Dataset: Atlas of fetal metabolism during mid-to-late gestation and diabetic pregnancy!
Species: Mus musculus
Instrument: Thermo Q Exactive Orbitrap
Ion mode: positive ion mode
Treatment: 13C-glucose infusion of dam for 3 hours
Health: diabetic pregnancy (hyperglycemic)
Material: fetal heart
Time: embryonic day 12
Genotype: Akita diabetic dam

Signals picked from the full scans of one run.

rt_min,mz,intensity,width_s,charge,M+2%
18.72,228.9092,5.1e4,27,-,-
18.72,186.9177,4.4e4,27,-,-
18.72,374.8913,3.4e4,21,-,-
18.72,112.9799,2.8e4,31,-,-
18.72,268.9014,2.3e4,24,-,-
18.72,458.8735,1.8e4,14,-,-
18.72,144.9328,1.6e4,27,-,-
18.72,144.9731,1.5e4,28,-,-
18.72,152.9719,1.4e4,21,-,-
18.72,218.8951,8.6e3,14,-,-
18.77,350.8469,6.8e4,17,-,-
18.77,306.8572,6.6e4,21,-,-
18.77,412.8471,4.2e4,21,-,-
18.77,558.8295,4.0e4,14,-,-
18.77,372.8286,3.2e4,17,-,-
18.77,596.7856,3.0e4,17,-,-
18.77,434.8289,1.8e4,14,-,-
18.77,780.7229,1.7e4,17,-,-
18.77,474.8476,1.7e4,17,-,-
18.77,496.8293,1.6e4,17,-,-
18.77,658.7849,1.3e4,13,-,-
18.77,212.0527,1.1e4,52,-,-
18.77,428.7952,1.1e4,17,-,-
18.77,182.9486,6.4e3,18,-,-
18.83,266.8648,1.9e5,24,-,-
18.83,328.8649,9.4e4,24,-,-
18.83,574.8033,4.0e4,20,-,-
18.83,390.8652,2.9e4,24,-,-
18.83,272.0321,2.6e4,38,-,-
18.83,144.9078,2.6e4,34,-,-
18.83,268.8629,2.5e4,24,-,-
18.83,388.8026,2.5e4,27,-,-
18.83,696.7414,2.2e4,17,-,-
18.83,796.6965,1.9e4,17,-,-
18.83,450.8031,1.8e4,20,-,-
18.83,512.8035,1.6e4,20,-,-
18.83,330.8625,1.5e4,17,-,-
18.83,534.7850,1.5e4,17,-,-
18.83,212.1362,1.2e4,31,-,-
18.83,576.8012,1.1e4,17,-,-
18.83,614.7577,1.1e4,17,-,-
18.83,662.7344,9.1e3,17,-,-
18.83,308.8552,7.0e3,13,-,-
18.89,122.9455,1.9e5,31,-,-
18.89,202.8915,7.9e4,27,-,-
18.89,306.8831,7.4e4,27,-,-
18.89,244.8830,6.9e4,24,-,-
18.89,80.9542,6.1e4,31,-,-
18.89,322.8312,5.3e4,30,-,-
18.89,366.8208,4.9e4,27,-,-
18.89,428.8211,4.4e4,27,-,-
18.89,612.7592,3.2e4,24,-,-
18.89,160.8939,2.5e4,24,-,-
18.89,224.9120,2.3e4,38,-,-
18.89,528.7772,2.2e4,27,-,-
18.89,712.7153,2.2e4,24,-,-
18.89,490.8214,2.1e4,27,-,-
18.89,144.9478,1.8e4,20,-,-
18.89,812.6712,1.7e4,24,-,-
18.89,674.7587,1.5e4,20,-,-
18.89,466.7770,1.5e4,41,-,-
18.89,228.0062,1.3e4,42,-,-
18.89,750.6709,1.3e4,28,-,-
18.89,284.8752,1.3e4,27,-,-
18.89,550.7587,1.3e4,27,-,-
18.89,368.8186,1.2e4,24,-,-
18.89,246.8813,1.1e4,20,-,-
18.89,308.8809,1.1e4,24,-,-
18.89,734.6972,1.1e4,14,-,-
18.89,430.8186,9.9e3,20,-,-
18.89,714.7135,9.5e3,21,-,-
18.89,774.7146,9.4e3,17,-,-
18.89,488.7586,8.4e3,24,-,-
18.89,444.7691,7.8e3,17,-,-
18.89,125.0960,6.0e3,238,-,-
18.94,282.8387,2.3e5,24,-,-
18.94,322.8571,1.2e5,27,-,-
18.94,344.8389,1.2e5,24,-,-
18.94,277.0941,6.4e4,76,-,-
18.94,382.7947,5.0e4,41,-,-
18.94,590.7774,5.0e4,27,-,-
18.94,284.8369,4.9e4,24,-,-
18.94,79.9902,4.3e4,27,-,-
18.94,628.7331,3.9e4,31,1,44
18.94,406.8393,3.4e4,24,-,-
18.94,728.6888,2.5e4,34,-,-
18.94,324.8547,2.5e4,27,-,-
18.94,346.8368,2.3e4,27,-,-
18.94,404.7766,1.8e4,41,-,-
18.94,124.9436,1.7e4,27,-,-
18.94,592.7754,1.6e4,27,-,-
18.94,222.9014,1.6e4,24,-,-
18.94,690.7317,1.6e4,31,-,-
18.94,89.0691,1.5e4,45,-,-
18.94,240.8858,1.5e4,61,-,-
18.94,324.8291,1.3e4,24,-,-
18.94,730.6876,1.3e4,24,-,-
18.94,636.7195,1.2e4,20,-,-
18.94,659.7323,1.1e4,13,-,-
18.94,94.9398,1.1e4,35,-,-
18.94,650.7148,1.1e4,27,-,-
18.94,94.9325,8.5e3,21,-,-
18.94,850.6258,8.5e3,20,-,-
18.94,678.7086,8.4e3,21,-,-
18.94,136.9460,8.1e3,17,-,-
18.94,408.8369,8.1e3,14,-,-
18.94,250.0368,8.0e3,62,-,-
18.94,710.7083,7.2e3,24,-,-
18.94,526.7140,7.1e3,17,-,-
18.94,586.7405,6.0e3,24,-,-
19.00,96.9280,2.3e5,24,-,-
19.00,260.8569,2.0e5,27,-,-
19.00,298.8126,1.7e5,55,-,-
19.00,360.8127,1.1e5,55,-,-
19.00,218.8654,8.4e4,27,-,-
19.00,140.9173,6.0e4,24,-,-
19.00,444.7948,5.9e4,35,-,-
19.00,238.8750,5.7e4,24,-,-
19.00,606.7511,5.1e4,45,-,-
19.00,300.8106,4.9e4,45,-,-
19.00,262.8550,4.9e4,21,-,-
19.00,338.8050,3.8e4,51,-,-
19.00,278.8289,3.8e4,55,-,-
19.00,422.8130,3.7e4,55,-,-
19.00,180.8711,3.1e4,24,-,-
19.00,506.7952,3.0e4,41,-,-
19.00,362.8106,2.7e4,59,-,-
19.00,160.8796,2.6e4,27,-,-
19.00,340.8289,2.6e4,69,-,-
19.00,160.8465,2.4e4,17,-,-
19.00,160.9247,2.4e4,21,-,-
19.00,608.7493,2.2e4,45,-,-
19.00,421.1721,2.2e4,72,-,-
19.00,160.9549,2.1e4,17,-,-
19.00,446.7928,1.7e4,41,-,-
19.00,160.9067,1.7e4,24,-,-
19.00,164.8973,1.6e4,27,-,-
19.00,828.6443,1.6e4,34,-,-
19.00,384.7925,1.5e4,38,-,-
19.00,566.7329,1.4e4,38,-,-
19.00,240.8730,1.4e4,20,-,-
19.00,424.8108,1.1e4,48,-,-
19.00,912.6284,1.1e4,28,-,-
19.00,686.6964,1.1e4,20,-,-
19.00,250.0078,1.0e4,65,-,-
19.00,351.1304,9.6e3,87,-,-
19.00,546.7490,8.8e3,51,-,-
19.00,160.9100,8.8e3,13,-,-
19.00,504.7325,8.8e3,27,-,-
19.00,143.9265,8.1e3,24,-,-
19.00,157.9792,7.5e3,86,-,-
19.00,200.9206,7.3e3,48,-,-
19.00,290.2678,6.6e3,100,-,-
19.06,276.8308,1.4e5,59,-,-
19.06,288.0059,8.4e4,62,1,15
19.06,338.8309,8.1e4,55,-,-
19.06,243.9800,7.9e4,48,-,-
19.06,232.8412,7.8e4,55,-,-
19.06,232.0398,4.6e4,68,-,-
19.06,460.7688,4.4e4,59,-,-
19.06,644.7068,3.3e4,48,1,51
19.06,398.7691,3.0e4,59,-,-
19.06,234.8394,2.3e4,28,-,-
19.06,354.7787,1.9e4,59,-,-
19.06,176.8831,1.5e4,20,-,-
19.06,524.7671,1.2e4,51,-,-
19.06,667.7193,1.2e4,24,-,-
19.06,340.8032,1.2e4,31,-,-
19.06,766.6437,1.2e4,34,-,-
19.06,482.7516,1.1e4,52,-,-
19.06,790.6886,1.0e4,31,-,-
19.06,582.7065,1.0e4,48,-,-
19.06,687.6969,9.8e3,21,-,-
19.06,245.9786,9.5e3,51,-,-
19.06,675.7064,9.0e3,35,-,-
19.06,279.0922,8.9e3,97,-,-
19.06,508.7933,8.8e3,34,-,-
19.06,708.7050,8.6e3,38,-,-
19.06,626.7256,8.5e3,48,-,-
19.06,695.6837,8.0e3,24,-,-
19.06,356.7770,7.9e3,44,-,-
19.06,694.6836,7.8e3,21,-,-
19.06,737.6749,7.5e3,21,-,-
19.06,846.6179,7.4e3,38,-,-
19.06,633.7152,6.5e3,35,-,-
19.06,113.0711,6.0e3,14,-,-
19.11,198.9224,5.2e4,58,-,-
19.11,522.7692,2.9e4,59,-,-
19.11,544.7512,2.8e4,48,-,-
19.11,213.0939,2.2e4,65,-,-
19.11,744.6624,2.2e4,44,-,-
19.11,624.7230,1.9e4,55,-,-
19.11,462.7667,1.8e4,55,-,-
19.11,706.7059,1.7e4,48,-,-
19.11,746.6613,1.4e4,44,-,-
19.11,844.6185,1.3e4,41,-,-
19.11,928.6015,1.3e4,34,-,-
19.11,722.6793,1.2e4,48,-,-
19.11,420.7507,1.1e4,55,-,-
19.11,278.0976,1.0e4,69,-,-
19.11,400.7669,9.7e3,55,-,-
19.11,930.5992,9.4e3,27,-,-
19.11,594.7284,9.1e3,28,-,-
19.11,782.6171,8.6e3,45,-,-
19.11,684.6918,7.6e3,34,-,-
19.11,682.6617,7.1e3,41,-,-
19.11,595.7272,7.0e3,28,-,-
19.11,726.6828,6.9e3,28,-,-
19.11,808.6616,5.8e3,21,-,-
19.11,634.7147,5.8e3,34,-,-
19.17,666.6890,1.1e4,41,-,-
19.17,806.6625,1.0e4,45,-,-
19.17,946.5720,7.4e3,28,-,-
19.17,683.6931,7.0e3,21,-,-
19.17,498.7249,6.7e3,31,-,-
19.23,250.0935,9.2e3,65,-,-
19.23,676.7050,6.8e3,31,-,-
19.23,944.5760,6.7e3,38,-,-
19.29,212.1289,4.7e4,17,-,-
19.29,212.0693,7.2e3,18,-,-
19.29,798.5909,5.4e3,28,-,-
19.29,118.0907,4.3e3,156,-,-
19.35,562.7225,7.4e3,45,-,-
19.35,250.0395,6.7e3,38,-,-
19.40,760.6361,1.5e4,48,-,-
19.46,622.7250,3.9e4,55,-,-
19.46,560.7246,1.8e4,52,-,-
19.46,822.6359,8.3e3,41,-,-
19.46,198.0066,7.7e3,52,-,-
19.46,250.0045,7.0e3,20,-,-
19.46,350.0060,6.5e3,52,-,-
19.46,181.1219,5.3e3,21,-,-
19.46,139.0291,5.2e3,17,-,-
19.46,156.9804,5.1e3,41,-,-
19.52,376.7867,5.7e4,55,-,-
19.52,314.7864,5.3e4,55,-,-
19.52,660.6806,2.5e4,48,-,-
19.52,638.6985,2.4e4,41,-,-
19.52,378.7845,2.0e4,55,-,-
19.52,640.6975,1.3e4,34,1,-
19.52,440.7850,1.2e4,51,-,-
19.52,662.6788,1.2e4,48,-,-
19.52,414.7433,1.0e4,45,-,-
19.52,212.0771,1.0e4,41,-,-
19.52,676.6534,1.0e4,35,-,-
19.52,370.7529,8.2e3,34,-,-
19.52,738.6524,8.0e3,38,-,-
19.52,762.6348,7.3e3,41,-,-
19.52,724.6796,6.7e3,24,-,-
19.52,860.5921,6.4e3,31,-,-
19.52,678.6520,6.2e3,20,-,-
19.52,536.6683,5.4e3,17,-,-
19.57,438.7868,2.9e4,55,-,-
19.57,476.7428,2.7e4,45,-,-
19.57,538.7429,2.0e4,45,-,-
19.57,316.7844,1.6e4,55,-,-
19.57,478.7411,1.1e4,48,-,-
19.57,576.6978,8.5e3,38,-,-
19.57,540.7411,7.7e3,41,-,-
19.57,436.7237,5.4e3,31,-,-
19.63,212.0150,2.0e4,31,-,-
19.63,418.7548,9.2e3,27,-,-
19.63,454.7236,8.2e3,24,-,-
19.63,376.8017,6.7e3,27,-,-
19.63,138.0547,5.3e3,31,-,-
19.63,277.1984,4.8e3,38,-,-
19.63,118.0819,4.4e3,24,-,-
19.69,250.8427,2.9e4,31,-,-
19.69,254.8643,2.4e4,34,-,-
19.69,212.1082,1.9e4,68,-,-
19.69,336.8095,1.9e4,27,-,-
19.69,212.8515,1.4e4,35,-,-
19.69,290.8312,1.4e4,34,-,-
19.69,234.8648,1.3e4,27,-,-
19.69,332.7878,1.3e4,34,-,-
19.69,372.7777,8.8e3,31,-,-
19.69,236.8628,7.7e3,20,-,-
19.69,228.8849,6.7e3,20,-,-
19.69,520.6939,6.4e3,31,-,-
19.69,250.8067,6.2e3,17,-,-
19.69,154.9176,5.3e3,17,-,-
19.69,440.7465,5.2e3,17,-,-
19.69,94.0655,4.8e3,55,-,-
19.69,458.7468,4.7e3,14,-,-
19.74,172.9191,2.8e4,41,-,-
19.74,152.9199,2.2e4,38,-,-
19.74,320.8358,1.8e4,38,-,-
19.74,216.9089,1.3e4,38,-,-
19.74,356.8034,1.2e4,35,-,-
19.74,438.7497,1.0e4,38,-,-
19.74,402.7810,9.0e3,27,-,-
19.74,387.9623,8.0e3,27,-,-
19.74,260.8981,6.8e3,27,-,-
19.74,252.8406,6.5e3,20,-,-
19.74,234.8332,5.6e3,17,-,-
19.80,212.0620,5.5e4,38,-,-
19.80,194.8766,3.0e4,38,-,-
19.80,316.8143,2.2e4,28,-,-
19.80,274.8575,1.9e4,31,-,-
19.80,174.8956,1.4e4,42,-,-
19.80,371.9882,1.0e4,28,-,-
19.80,422.7749,1.0e4,28,-,-
19.80,360.8279,9.6e3,24,-,-
19.80,212.9113,9.3e3,31,-,-
19.80,504.7195,6.5e3,31,-,-
19.80,250.8964,6.4e3,18,-,-
19.80,332.8412,5.7e3,21,-,-
19.80,151.0863,5.0e3,111,-,-
19.80,276.8554,4.4e3,18,-,-
19.86,234.8692,3.1e4,25,-,-
19.86,238.8905,2.7e4,34,-,-
19.86,218.8909,2.6e4,28,-,-
19.86,153.9575,2.2e4,90,-,-
19.86,196.8778,1.6e4,28,-,-
19.86,212.0506,1.2e4,31,-,-
19.86,516.8416,9.1e3,25,-,-
19.86,235.9025,9.0e3,31,-,-
19.86,220.8893,8.7e3,24,-,-
19.86,304.8618,7.3e3,14,-,-
19.86,282.8800,7.2e3,34,-,-
19.86,204.1592,5.0e3,59,-,-
19.86,216.1590,4.4e3,132,-,-
19.92,137.9800,1.9e4,87,-,-
19.92,142.0263,1.8e4,55,-,-
19.92,300.8405,1.7e4,28,-,-
19.92,258.8836,1.6e4,25,-,-
19.92,244.9245,9.0e3,39,-,-
19.92,406.8013,8.6e3,21,-,-
19.92,316.8675,8.4e3,14,-,-
19.92,461.1372,7.4e3,31,-,-
19.92,278.9119,6.4e3,32,-,-
19.92,312.8581,5.7e3,14,-,-
19.92,344.8545,5.2e3,21,-,-
19.92,268.8631,4.9e3,14,-,-
19.92,412.8473,4.8e3,14,-,-
19.98,209.0685,5.9e4,79,1,8
19.98,156.9452,3.1e4,38,-,-
19.98,272.0322,2.7e4,35,-,-
19.98,212.1792,2.3e4,25,-,-
19.98,222.9166,2.3e4,35,-,-
19.98,136.9460,2.0e4,35,-,-
19.98,158.9217,1.6e4,45,-,-
19.98,228.0062,1.2e4,42,-,-
19.98,200.9349,1.1e4,32,-,-
19.98,312.0245,8.2e3,31,-,-
19.98,182.9487,7.7e3,32,-,-
19.98,356.0143,7.6e3,25,-,-
19.98,112.9313,7.4e3,76,-,-
19.98,211.9569,7.4e3,56,-,-
19.98,235.9563,7.3e3,35,-,-
19.98,152.9234,6.5e3,35,-,-
19.98,204.9152,6.4e3,38,-,-
19.98,312.8991,6.3e3,21,-,-
19.98,212.9405,5.4e3,14,-,-
19.98,186.9179,5.2e3,21,-,-
19.98,260.8816,4.9e3,14,-,-
19.98,232.1176,4.5e3,83,-,-
20.03,184.9197,7.1e4,35,-,-
20.03,212.1271,5.9e4,28,-,-
20.03,218.8952,4.1e4,32,-,-
20.03,202.9175,3.0e4,31,-,-
20.03,178.9026,2.8e4,35,-,-
20.03,219.9290,1.9e4,35,-,-
20.03,180.9037,1.7e4,42,-,-
20.03,242.9095,1.5e4,32,-,-
20.03,212.0708,1.3e4,46,-,-
20.03,234.9221,1.1e4,39,-,-
20.03,500.8679,1.1e4,35,-,-
20.03,312.8909,1.0e4,35,-,-
20.03,266.9064,9.1e3,45,-,-
20.03,196.9376,8.5e3,45,-,-
20.03,289.9332,6.5e3,32,-,-
20.03,377.9957,6.3e3,18,-,-
20.03,228.9097,6.2e3,21,-,-
20.03,356.8883,5.7e3,24,-,-
20.03,290.9093,5.7e3,25,-,-
20.03,300.8933,5.6e3,14,-,-
20.03,306.0075,5.5e3,21,-,-
20.03,322.9019,4.6e3,18,-,-
20.03,108.0809,4.4e3,73,-,-
20.10,250.8909,1.7e4,35,-,-
20.10,284.8664,1.6e4,35,-,-
20.10,308.8826,8.0e3,76,-,-
20.10,296.8839,7.3e3,35,-,-
20.10,371.9783,6.0e3,18,-,-
20.10,378.8713,5.8e3,56,-,-
20.10,124.0409,5.2e3,18,-,-
20.10,334.8731,4.8e3,21,-,-
20.10,342.1690,4.7e3,80,-,-
20.10,286.2002,3.6e3,25,-,-
20.15,139.0751,6.3e3,97,-,-
20.15,201.1231,4.7e3,66,-,-
20.21,422.8616,4.0e3,17,-,-
20.27,175.1186,5.2e3,83,-,-
20.27,133.0969,4.6e3,59,-,-
20.27,288.2523,4.3e3,28,-,-
20.32,168.9457,5.8e4,186,-,-
20.32,212.1756,4.4e4,73,-,-
20.32,186.9114,5.5e3,131,-,-
20.32,116.1070,4.6e3,73,-,-
